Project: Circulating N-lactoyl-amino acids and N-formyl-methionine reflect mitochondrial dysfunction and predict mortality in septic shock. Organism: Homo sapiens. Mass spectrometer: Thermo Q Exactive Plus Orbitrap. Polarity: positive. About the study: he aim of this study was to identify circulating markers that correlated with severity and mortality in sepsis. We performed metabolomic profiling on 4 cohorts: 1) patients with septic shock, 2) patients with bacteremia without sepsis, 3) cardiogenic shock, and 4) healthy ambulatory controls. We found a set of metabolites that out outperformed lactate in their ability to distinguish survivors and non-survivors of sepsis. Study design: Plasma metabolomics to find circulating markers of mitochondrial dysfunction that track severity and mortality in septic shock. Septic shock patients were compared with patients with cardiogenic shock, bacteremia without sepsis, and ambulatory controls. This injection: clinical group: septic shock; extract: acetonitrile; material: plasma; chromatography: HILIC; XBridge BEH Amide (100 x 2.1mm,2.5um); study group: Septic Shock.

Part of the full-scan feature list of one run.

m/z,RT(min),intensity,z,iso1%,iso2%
124.024,6.34,5.0e4,-,-,-
288.119,6.36,2.9e5,-,-,-
109.060,6.36,1.8e5,-,-,-
263.056,6.36,1.4e5,-,-,-
229.050,6.36,1.2e5,-,-,-
261.077,6.36,1.0e5,-,-,-
367.991,6.36,9.5e4,-,-,-
845.001,6.36,8.1e4,-,-,-
330.098,6.36,7.9e4,-,-,-
209.073,6.36,7.5e4,-,-,-
187.144,6.36,6.9e4,-,-,-
70.065,6.36,6.4e4,-,-,-
117.066,6.36,4.9e4,-,-,-
376.142,6.38,9.7e5,-,-,-
392.116,6.38,2.2e5,-,-,-
144.985,6.38,2.1e5,-,-,-
379.150,6.38,1.9e5,-,-,-
383.095,6.38,1.5e5,-,-,-
263.088,6.38,1.5e5,-,-,-
264.090,6.38,1.3e5,-,-,-
185.032,6.38,1.2e5,-,-,-
375.139,6.38,9.3e4,-,-,-
113.071,6.38,8.2e4,-,-,-
143.154,6.38,8.0e4,-,-,-
112.087,6.38,7.1e4,-,-,-
214.059,6.38,6.7e4,-,-,-
251.100,6.38,6.2e4,-,-,-
214.090,6.38,5.7e4,-,-,-
457.161,6.38,5.4e4,-,-,-
119.086,6.38,5.3e4,-,-,-
329.006,6.38,4.5e4,-,-,-
162.113,6.40,6.6e5,1,7,-
157.074,6.40,2.6e5,-,-,-
359.124,6.40,2.4e5,1,17,-
95.060,6.40,1.6e5,-,-,-
158.916,6.40,1.2e5,-,-,-
422.885,6.40,9.7e4,-,-,-
93.045,6.40,8.7e4,-,-,-
82.052,6.40,7.0e4,-,-,-
306.166,6.40,5.7e4,-,-,-
488.705,6.40,5.7e4,-,-,-
129.139,6.40,5.6e4,-,-,-
572.235,6.40,5.4e4,-,-,-
102.091,6.42,9.3e5,1,5,-
263.124,6.42,8.9e5,1,10,-
274.910,6.42,6.3e5,-,-,-
184.920,6.42,6.3e4,-,-,-
400.903,6.42,4.9e4,-,-,-
252.928,6.42,4.7e4,-,-,-
257.074,6.44,5.5e5,-,-,-
194.033,6.44,3.0e5,-,-,-
279.056,6.44,2.1e5,-,-,-
257.062,6.44,1.6e5,-,-,-
156.071,6.44,1.5e5,-,-,-
301.039,6.44,1.1e5,-,-,-
386.124,6.44,8.9e4,-,-,-
246.080,6.44,7.4e4,-,-,-
153.159,6.44,6.9e4,-,-,-
570.848,6.44,6.4e4,-,-,-
279.044,6.44,5.4e4,-,-,-
144.102,6.44,4.6e4,-,-,-
375.099,6.44,4.6e4,-,-,-
171.169,6.46,6.9e5,1,7,-
349.111,6.46,5.4e5,-,-,-
124.087,6.46,3.6e5,1,7,-
191.066,6.46,2.0e5,-,-,-
371.187,6.46,2.0e5,-,-,-
337.153,6.46,1.5e5,-,-,-
399.128,6.46,1.3e5,-,-,-
108.056,6.46,1.2e5,-,-,-
145.134,6.46,1.1e5,-,-,-
356.913,6.46,1.1e5,-,-,-
245.113,6.46,1.0e5,-,-,-
365.085,6.46,9.1e4,-,-,-
250.892,6.46,7.6e4,-,-,-
135.096,6.46,7.1e4,-,-,-
424.864,6.46,7.0e4,-,-,-
175.119,6.46,6.9e4,-,-,-
288.004,6.46,6.4e4,-,-,-
76.076,6.46,6.0e4,-,-,-
213.048,6.46,5.8e4,-,-,-
89.042,6.46,5.1e4,-,-,-
151.070,6.46,4.5e4,-,-,-
74.097,6.48,2.7e5,-,-,-
111.055,6.48,2.3e5,-,-,-
81.045,6.48,1.0e5,-,-,-
145.097,6.50,2.8e5,-,-,-
368.002,6.50,1.6e5,-,-,-
156.072,6.50,9.0e4,-,-,-
342.017,6.50,7.6e4,-,-,-
371.223,6.50,6.1e4,-,-,-
346.020,6.52,5.5e5,-,-,-
75.055,6.52,3.6e5,-,-,-
320.035,6.52,2.8e5,-,-,-
298.101,6.52,1.8e5,-,-,-
365.203,6.52,1.4e5,-,-,-
298.053,6.54,1.1e6,1,7,7
364.171,6.54,7.7e5,-,-,-
88.039,6.54,1.5e5,-,-,-
260.074,6.54,1.2e5,-,-,-
497.095,6.54,8.2e4,-,-,-
213.087,6.54,7.2e4,-,-,-
192.033,6.54,6.7e4,-,-,-
374.195,6.54,4.8e4,-,-,-
382.837,6.56,1.0e6,-,-,-
191.103,6.56,8.7e5,1,9,-
84.045,6.56,7.1e5,1,7,-
183.965,6.56,6.0e5,-,-,-
157.061,6.56,5.7e5,1,6,-
205.118,6.56,5.2e5,1,10,-
102.055,6.56,4.9e5,-,-,-
133.028,6.56,4.9e5,-,-,-
114.066,6.56,4.7e5,-,-,-
257.933,6.56,4.6e5,-,-,-
247.093,6.56,4.6e5,-,-,-
263.088,6.56,4.4e5,-,-,-
435.017,6.56,4.3e5,1,24,17
116.071,6.56,4.1e5,1,6,-
205.082,6.56,4.1e5,-,-,-
240.906,6.56,3.8e5,-,-,-
413.035,6.56,3.7e5,1,18,-
502.787,6.56,3.6e5,-,-,-
132.077,6.56,3.0e5,-,-,-
264.884,6.56,3.0e5,-,-,-
274.092,6.56,2.9e5,1,21,-
238.092,6.56,2.6e5,-,-,-
241.070,6.56,2.5e5,2,19,-
456.999,6.56,2.3e5,1,23,-
292.103,6.56,2.3e5,-,-,-
278.862,6.56,2.3e5,-,-,-
144.935,6.56,2.2e5,-,-,-
144.982,6.56,2.2e5,-,-,-
286.104,6.56,2.1e5,-,-,-
114.055,6.56,2.1e5,-,-,-
134.045,6.56,2.1e5,-,-,-
158.913,6.56,1.9e5,-,-,-
106.050,6.56,1.8e5,-,-,-
217.082,6.56,1.7e5,-,-,-
182.116,6.56,1.6e5,-,-,-
391.284,6.56,1.5e5,-,-,-
236.090,6.56,1.5e5,-,-,-
454.156,6.56,1.5e5,-,-,-
171.076,6.56,1.4e5,-,-,-
656.201,6.56,1.3e5,-,-,-
384.832,6.56,1.3e5,-,-,-
398.811,6.56,1.3e5,-,-,-
337.143,6.56,1.3e5,1,29,-
203.103,6.56,1.2e5,-,-,-
192.050,6.56,1.0e5,-,-,-
256.300,6.56,9.6e4,-,-,-
166.917,6.56,9.4e4,-,-,-
149.056,6.56,8.9e4,-,-,-
285.120,6.56,8.8e4,-,-,-
309.130,6.56,8.6e4,-,-,-
194.103,6.56,8.2e4,-,-,-
250.988,6.56,7.8e4,-,-,-
554.966,6.56,7.7e4,-,-,-
214.032,6.56,7.4e4,-,-,-
152.071,6.56,6.6e4,-,-,-
250.038,6.56,6.1e4,-,-,-
199.181,6.56,6.1e4,-,-,-
292.150,6.56,6.0e4,-,-,-
204.123,6.56,6.0e4,-,-,-
219.098,6.56,5.6e4,-,-,-
144.943,6.56,5.5e4,-,-,-
143.938,6.56,4.9e4,-,-,-
127.087,6.56,4.8e4,-,-,-
204.098,6.56,4.6e4,-,-,-
213.160,6.56,4.5e4,-,-,-
143.118,6.58,7.9e5,1,8,-
284.870,6.58,5.6e5,-,-,-
317.056,6.58,3.1e5,1,16,-
404.819,6.58,2.7e5,-,-,-
363.224,6.58,2.4e5,-,-,-
231.098,6.58,2.0e5,-,-,-
375.187,6.58,2.0e5,-,-,-
524.769,6.58,1.8e5,-,-,-
85.040,6.58,1.7e5,-,-,-
644.718,6.58,1.1e5,-,-,-
89.035,6.58,8.1e4,-,-,-
576.948,6.58,7.5e4,-,-,-
123.055,6.58,7.1e4,-,-,-
100.039,6.58,7.0e4,-,-,-
96.044,6.58,6.5e4,-,-,-
144.066,6.58,6.0e4,-,-,-
126.066,6.58,5.7e4,-,-,-
87.055,6.58,5.6e4,-,-,-
122.071,6.58,5.1e4,-,-,-
243.134,6.58,4.7e4,-,-,-
286.866,6.58,4.7e4,-,-,-
327.008,6.58,4.6e4,-,-,-
696.896,6.58,4.6e4,-,-,-
407.214,6.60,6.6e5,1,18,-
306.852,6.60,3.3e5,-,-,-
137.071,6.60,2.0e5,-,-,-
93.065,6.60,1.7e5,-,-,-
180.895,6.60,1.5e5,-,-,-
426.801,6.60,1.4e5,-,-,-
286.140,6.60,1.2e5,-,-,-
346.844,6.60,1.0e5,-,-,-
180.087,6.60,8.4e4,-,-,-
448.783,6.60,8.4e4,-,-,-
388.855,6.60,7.5e4,-,-,-
247.129,6.60,6.8e4,-,-,-
546.750,6.60,6.3e4,-,-,-
300.844,6.60,6.2e4,-,-,-
136.062,6.60,6.1e4,-,-,-
99.067,6.60,6.0e4,-,-,-
598.929,6.60,4.8e4,-,-,-
122.081,6.62,9.5e5,1,4,-
124.087,6.62,4.2e5,-,-,-
75.055,6.62,3.7e5,-,-,-
204.913,6.62,3.1e5,-,-,-
246.924,6.62,2.5e5,-,-,-
144.928,6.62,2.3e5,-,-,-
365.174,6.62,2.2e5,-,-,-
100.112,6.62,1.7e5,-,-,-
162.076,6.62,1.7e5,-,-,-
125.071,6.62,1.6e5,-,-,-
286.916,6.62,1.5e5,-,-,-
310.877,6.62,1.1e5,-,-,-
478.980,6.62,8.8e4,-,-,-
89.071,6.62,4.6e4,-,-,-
204.111,6.64,3.4e5,-,-,-
233.113,6.64,9.3e4,-,-,-
131.081,6.66,1.2e6,-,-,-
318.129,6.66,2.3e5,-,-,-
132.102,6.66,8.5e4,-,-,-
88.039,6.68,7.2e5,-,-,-
349.017,6.68,5.6e5,-,-,-
86.060,6.68,4.8e5,-,-,-
124.037,6.68,2.6e5,-,-,-
158.092,6.68,2.2e5,-,-,-
203.103,6.68,1.9e5,-,-,-
638.100,6.70,2.2e5,-,-,-
145.097,6.70,2.1e5,-,-,-
101.071,6.70,2.1e5,-,-,-
176.055,6.70,1.8e5,-,-,-
73.273,6.72,1.1e6,-,-,-
645.119,6.72,1.0e6,1,28,-
166.026,6.72,9.0e5,-,-,-
627.129,6.72,7.6e5,-,-,-
390.082,6.72,6.2e5,-,-,-
295.858,6.72,5.5e5,-,-,-
146.045,6.72,4.4e5,-,-,-
310.071,6.72,2.8e5,-,-,-
292.762,6.72,2.6e5,-,-,-
73.399,6.72,2.3e5,-,-,-
77.799,6.72,2.3e5,-,-,-
73.524,6.72,2.2e5,-,-,-
217.082,6.72,1.8e5,-,-,-
75.946,6.72,1.6e5,-,-,-
101.047,6.72,1.5e5,-,-,-
175.071,6.72,1.4e5,-,-,-
99.092,6.72,1.3e5,-,-,-
665.075,6.74,1.2e6,-,-,-
287.054,6.74,1.1e6,-,-,-
349.055,6.74,1.0e6,-,-,-
175.031,6.74,7.8e5,-,-,-
295.850,6.74,7.1e5,-,-,-
290.384,6.74,6.9e5,-,-,-
507.055,6.74,6.0e5,-,-,-
328.082,6.74,5.4e5,-,-,-
339.036,6.74,5.3e5,-,-,-
77.800,6.74,4.7e5,-,-,-
83.060,6.74,4.6e5,-,-,-
82.759,6.74,4.6e5,-,-,-
826.602,6.74,4.3e5,-,-,-
376.064,6.74,4.1e5,-,-,-
74.060,6.74,3.5e5,-,-,-
676.047,6.74,2.8e5,-,-,-
72.081,6.74,1.8e5,-,-,-
85.076,6.74,1.5e5,-,-,-
721.102,6.74,1.4e5,-,-,-
71.152,6.74,1.1e5,-,-,-
371.075,6.76,1.1e6,-,-,-
307.114,6.76,1.0e6,-,-,-
429.012,6.76,5.0e5,-,-,-
683.064,6.76,4.0e5,-,-,-
140.002,6.76,1.3e5,-,-,-
113.071,6.76,1.2e5,-,-,-
205.082,6.77,2.6e5,-,-,-
93.065,6.77,1.3e5,-,-,-
160.133,6.77,9.5e4,-,-,-
315.105,6.79,5.7e5,-,-,-
315.050,6.79,3.3e5,-,-,-
104.992,6.79,2.7e5,-,-,-
229.118,6.79,1.8e5,-,-,-
203.139,6.79,1.6e5,-,-,-
351.013,6.79,1.5e5,-,-,-
372.101,6.79,1.4e5,-,-,-
181.028,6.79,7.1e4,-,-,-
132.066,6.81,1.3e6,-,-,-
393.057,6.81,4.0e5,-,-,-
315.110,6.81,2.7e5,-,-,-
629.153,6.81,2.2e5,-,-,-
315.143,6.81,2.1e5,-,-,-
124.037,6.81,1.9e5,-,-,-
975.155,6.81,1.6e5,-,-,-
143.118,6.81,1.3e5,-,-,-
937.206,6.81,1.1e5,-,-,-
336.140,6.83,1.1e5,-,-,-
731.731,6.83,7.7e4,-,-,-
959.189,6.83,7.3e4,-,-,-
363.036,6.83,4.5e4,-,-,-
407.214,6.85,5.0e5,1,15,-
171.169,6.85,3.4e5,-,-,-
363.224,6.85,2.3e5,-,-,-
314.894,6.85,2.1e5,-,-,-
315.121,6.85,1.3e5,-,-,-
523.072,6.85,1.0e5,-,-,-
104.107,6.85,9.0e4,-,-,-
315.001,6.85,7.1e4,-,-,-
315.165,6.85,5.9e4,-,-,-
451.203,6.87,8.2e5,1,20,-
129.066,6.87,7.5e5,1,5,-
323.181,6.87,5.7e5,-,-,-
226.105,6.87,2.2e5,-,-,-
204.111,6.87,1.3e5,-,-,-
302.020,6.87,1.0e5,-,-,-
403.084,6.87,9.4e4,-,-,-
81.045,6.87,9.1e4,-,-,-
161.038,6.87,8.1e4,-,-,-
250.111,6.87,7.9e4,-,-,-
263.088,6.87,6.8e4,-,-,-
275.094,6.87,6.5e4,-,-,-
997.137,6.87,6.3e4,-,-,-
668.102,6.87,5.7e4,-,-,-
277.104,6.87,5.5e4,-,-,-
473.149,6.89,5.3e5,1,15,-
451.168,6.89,3.4e5,-,-,-
329.201,6.89,3.0e5,-,-,-
159.113,6.89,1.0e5,-,-,-
394.146,6.91,2.3e5,-,-,-
176.103,6.91,1.7e5,-,-,-
73.076,6.91,1.1e5,-,-,-
375.188,6.91,8.0e4,-,-,-
435.029,6.91,6.5e4,-,-,-
981.170,6.91,5.7e4,-,-,-
87.046,6.91,5.2e4,-,-,-
318.130,6.91,5.0e4,-,-,-
481.132,6.91,4.6e4,-,-,-
419.177,6.93,5.5e5,1,16,-
88.076,6.93,4.6e5,-,-,-
317.056,6.93,3.4e5,-,-,-
241.070,6.93,2.3e5,-,-,-
667.100,6.93,2.3e5,-,-,-
416.127,6.93,1.7e5,-,-,-
342.189,6.93,8.9e4,-,-,-
353.036,6.93,8.5e4,-,-,-
457.010,6.93,7.3e4,-,-,-
450.158,6.93,6.9e4,-,-,-
478.993,6.93,6.5e4,-,-,-
263.124,6.93,6.3e4,-,-,-
698.029,6.93,5.4e4,-,-,-
630.155,6.93,5.3e4,-,-,-
135.096,6.93,5.1e4,-,-,-
129.102,6.95,9.8e5,1,7,-
337.062,6.95,8.5e5,1,13,-
375.009,6.95,4.2e5,1,13,-
337.142,6.95,3.9e5,1,17,-
215.016,6.95,2.5e5,-,-,-
347.017,6.95,2.0e5,-,-,-
132.077,6.95,1.4e5,-,-,-
437.187,6.95,1.4e5,-,-,-
119.090,6.95,9.9e4,-,-,-
522.203,6.95,8.1e4,-,-,-
390.982,6.95,7.8e4,-,-,-
315.158,6.95,6.5e4,-,-,-
194.103,6.95,6.2e4,-,-,-
711.063,6.95,5.8e4,-,-,-
312.156,6.95,5.5e4,-,-,-
249.072,6.95,4.8e4,-,-,-
219.098,6.95,4.5e4,-,-,-
295.150,6.97,1.2e6,1,12,-
191.103,6.97,7.4e5,1,10,-
301.170,6.97,5.9e5,-,-,-
359.044,6.97,3.1e5,1,11,-
137.071,6.97,1.9e5,-,-,-
396.990,6.97,1.4e5,-,-,-
171.077,6.97,1.2e5,-,-,-
381.026,6.97,1.1e5,-,-,-
689.082,6.97,8.5e4,-,-,-
300.167,6.97,5.1e4,-,-,-
173.075,6.97,4.9e4,-,-,-
239.106,6.97,4.9e4,-,-,-
154.061,6.97,4.9e4,-,-,-
239.139,6.99,2.4e5,-,-,-
332.193,6.99,1.9e5,-,-,-
651.135,6.99,7.6e4,-,-,-
276.196,6.99,7.5e4,-,-,-
98.071,7.01,1.0e5,-,-,-
198.037,7.01,6.8e4,-,-,-
247.140,7.03,2.2e5,-,-,-
227.064,7.03,8.4e4,-,-,-
211.069,7.03,7.8e4,-,-,-
318.177,7.03,5.8e4,-,-,-
339.079,7.03,5.6e4,-,-,-
145.061,7.03,5.1e4,-,-,-
315.186,7.05,9.6e5,1,7,-
